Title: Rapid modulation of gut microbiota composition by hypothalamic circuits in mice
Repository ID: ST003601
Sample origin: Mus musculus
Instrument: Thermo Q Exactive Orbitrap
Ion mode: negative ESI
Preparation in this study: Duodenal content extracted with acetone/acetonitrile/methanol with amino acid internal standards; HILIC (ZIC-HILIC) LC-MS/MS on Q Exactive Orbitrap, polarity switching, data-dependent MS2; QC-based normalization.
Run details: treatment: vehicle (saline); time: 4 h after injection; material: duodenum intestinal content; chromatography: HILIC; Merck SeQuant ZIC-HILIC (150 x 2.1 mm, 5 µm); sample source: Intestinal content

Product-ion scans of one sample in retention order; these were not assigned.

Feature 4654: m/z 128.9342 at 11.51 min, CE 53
strong (>30%): 84.944
medium (5-30%): 58.777 71.359 71.798 80.787 85.399 86.809 88.651 92.788 101.768

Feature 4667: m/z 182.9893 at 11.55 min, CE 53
strong (>30%): 68.996
medium (5-30%): 112.987

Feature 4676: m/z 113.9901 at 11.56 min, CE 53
strong (>30%): 51.000 61.863 62.326 80.481 91.991 99.790 104.642

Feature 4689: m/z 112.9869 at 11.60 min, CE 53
strong (>30%): 68.996 84.991 91.991
medium (5-30%): 112.987

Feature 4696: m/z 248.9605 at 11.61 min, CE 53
strong (>30%): 91.989 91.995 112.987 113.991
medium (5-30%): 76.042

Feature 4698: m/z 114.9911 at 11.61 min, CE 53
strong (>30%): 59.518 76.930 101.589 105.016 110.769

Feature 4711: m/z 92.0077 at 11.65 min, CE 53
strong (>30%): 86.910

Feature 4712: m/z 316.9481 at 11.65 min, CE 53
strong (>30%): 112.987 113.991 218.182 223.164
medium (5-30%): 72.905 90.071 115.073 129.174

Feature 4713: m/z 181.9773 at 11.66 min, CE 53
strong (>30%): 52.752 84.411 91.991 112.987 113.990 169.698

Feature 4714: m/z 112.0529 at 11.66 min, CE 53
strong (>30%): 112.053
medium (5-30%): 91.992
weak (<5%): 56.510

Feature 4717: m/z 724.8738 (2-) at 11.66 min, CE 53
strong (>30%): 112.987 588.900
medium (5-30%): 452.923 520.909 656.891 724.877
weak (<5%): 180.975 316.948 928.840 996.843

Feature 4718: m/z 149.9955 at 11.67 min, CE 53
strong (>30%): 69.673 149.997

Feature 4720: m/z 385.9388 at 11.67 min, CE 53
strong (>30%): 91.988 91.993 112.987 113.991
medium (5-30%): 231.210 248.076 333.869

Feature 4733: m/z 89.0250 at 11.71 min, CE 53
strong (>30%): 89.025
weak (<5%): 50.825 58.317 58.334 64.546 66.250 71.014 71.029 85.338

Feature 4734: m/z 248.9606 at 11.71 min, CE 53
strong (>30%): 68.996 91.992 110.996 112.987 167.219 205.215

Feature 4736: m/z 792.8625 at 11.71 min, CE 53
strong (>30%): 112.987
medium (5-30%): 91.989 91.995 149.846 328.193 339.861

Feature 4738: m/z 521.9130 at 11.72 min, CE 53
strong (>30%): 91.991 112.987 113.990 138.949 326.317 359.296

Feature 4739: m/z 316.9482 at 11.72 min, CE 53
strong (>30%): 60.158 64.144 83.846 91.991 120.597 122.255 138.677

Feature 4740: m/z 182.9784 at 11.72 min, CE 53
strong (>30%): 68.996
medium (5-30%): 112.987

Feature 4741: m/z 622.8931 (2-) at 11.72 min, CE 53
strong (>30%): 112.987
medium (5-30%): 180.975 224.054 259.033 311.602 471.962 635.810 710.787 940.167 1061.058

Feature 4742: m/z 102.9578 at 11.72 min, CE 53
strong (>30%): 50.354 53.203 60.202 78.800 85.246 90.846 92.784

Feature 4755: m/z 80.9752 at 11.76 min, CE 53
strong (>30%): 50.658 51.119 73.851 74.208

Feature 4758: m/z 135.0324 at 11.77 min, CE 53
strong (>30%): 65.015 92.026 135.033
medium (5-30%): 84.972 89.025

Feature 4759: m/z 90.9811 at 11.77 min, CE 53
strong (>30%): 58.612 60.687 62.338 65.914 79.614 82.901 87.563 87.568

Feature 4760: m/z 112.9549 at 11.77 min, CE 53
strong (>30%): 68.996 84.991
medium (5-30%): 60.036

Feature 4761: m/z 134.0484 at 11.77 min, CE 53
strong (>30%): 91.991 107.038 134.049
medium (5-30%): 60.931 120.037

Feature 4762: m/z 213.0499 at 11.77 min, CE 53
strong (>30%): 127.053 145.063
medium (5-30%): 84.046 120.005 128.037 148.846

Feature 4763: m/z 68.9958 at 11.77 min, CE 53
strong (>30%): 61.919 66.008

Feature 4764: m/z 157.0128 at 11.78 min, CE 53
strong (>30%): 89.026 94.698 98.134 101.189
medium (5-30%): 70.165 75.933 81.211

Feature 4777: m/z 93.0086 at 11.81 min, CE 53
strong (>30%): 54.523 57.847 63.216 65.015 71.200 78.515 84.081
